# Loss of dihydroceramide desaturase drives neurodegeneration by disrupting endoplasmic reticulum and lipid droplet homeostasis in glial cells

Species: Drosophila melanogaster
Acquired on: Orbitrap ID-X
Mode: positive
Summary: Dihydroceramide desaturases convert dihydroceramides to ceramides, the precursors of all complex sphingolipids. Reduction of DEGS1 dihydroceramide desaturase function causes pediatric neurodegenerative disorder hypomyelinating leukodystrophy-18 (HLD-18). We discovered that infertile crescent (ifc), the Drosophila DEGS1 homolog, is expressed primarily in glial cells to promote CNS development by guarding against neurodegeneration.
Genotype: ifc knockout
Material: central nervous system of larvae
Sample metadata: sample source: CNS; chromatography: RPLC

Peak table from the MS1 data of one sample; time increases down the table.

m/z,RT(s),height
907.556,1009,7.4e4
909.533,1009,5.6e4
678.479,1009,4.3e4
816.574,1010,2.5e5
1264.895,1010,2.1e5
1250.879,1010,7.5e4
1306.891,1010,7.1e4
801.081,1010,5.7e4
944.557,1010,5.4e4
838.557,1010,5.3e4
1280.918,1010,5.1e4
1267.905,1010,4.5e4
1217.751,1011,1.1e5
936.568,1011,4.6e4
253.239,1012,5.5e4
687.559,1012,2.4e5
586.438,1012,1.2e5
711.541,1012,9.6e4
728.265,1012,6.5e4
978.538,1012,4.6e4
700.234,1012,2.7e5
631.496,1012,1.1e5
242.917,1012,8.8e4
673.543,1013,2.8e5
724.525,1013,1.2e5
644.494,1013,4.4e4
666.567,1013,1.3e5
688.562,1013,1.1e5
708.613,1013,4.7e4
703.232,1014,5.2e4
960.447,1014,9.4e4
847.479,1014,1.4e5
938.465,1014,1.2e5
825.498,1014,8.7e4
841.463,1014,6.3e4
982.430,1014,5.1e4
916.483,1015,2.2e5
638.536,1015,1.5e5
778.477,1015,6.6e4
257.074,1015,6.1e4
656.583,1015,5.8e4
892.459,1015,4.9e4
691.566,1015,4.9e4
932.452,1015,4.7e4
747.571,1015,4.7e4
954.431,1015,4.3e4
844.653,1015,3.1e5
830.489,1015,1.0e5
825.475,1015,7.2e4
792.461,1015,5.7e4
804.622,1016,1.8e5
1480.029,1016,2.3e5
1469.541,1016,1.5e5
819.481,1016,8.3e4
576.465,1016,7.7e4
396.420,1016,6.6e4
658.510,1016,5.2e4
894.501,1017,3.1e5
792.630,1017,2.1e5
757.497,1017,1.5e5
743.528,1017,1.1e5
738.514,1017,1.1e5
652.986,1017,9.5e4
746.569,1017,8.4e4
786.513,1017,7.1e4
1172.799,1017,6.9e4
847.688,1017,6.7e4
744.452,1017,5.8e4
1496.000,1017,5.5e4
1187.770,1017,5.2e4
403.232,1017,4.9e4
1097.278,1017,2.2e5
785.581,1017,1.8e5
1475.020,1017,1.4e5
892.671,1017,1.4e5
1470.043,1017,1.3e5
652.484,1017,7.0e4
360.363,1017,4.9e4
1459.553,1017,2.4e5
803.494,1017,2.1e5
1455.541,1017,1.6e5
801.619,1017,8.5e4
1110.777,1017,4.7e4
1441.083,1018,9.9e4
1097.780,1018,9.3e4
1477.525,1018,7.9e4
732.553,1018,2.9e5
737.511,1018,2.5e5
1436.568,1018,2.4e5
776.607,1018,1.1e5
1108.269,1018,1.1e5
734.569,1018,8.0e4
1458.549,1018,3.0e5
1478.112,1018,2.6e5
1447.057,1018,2.6e5
1466.531,1018,1.8e5
800.617,1018,1.5e5
1455.040,1018,1.4e5
1474.017,1018,1.3e5
777.593,1018,1.0e5
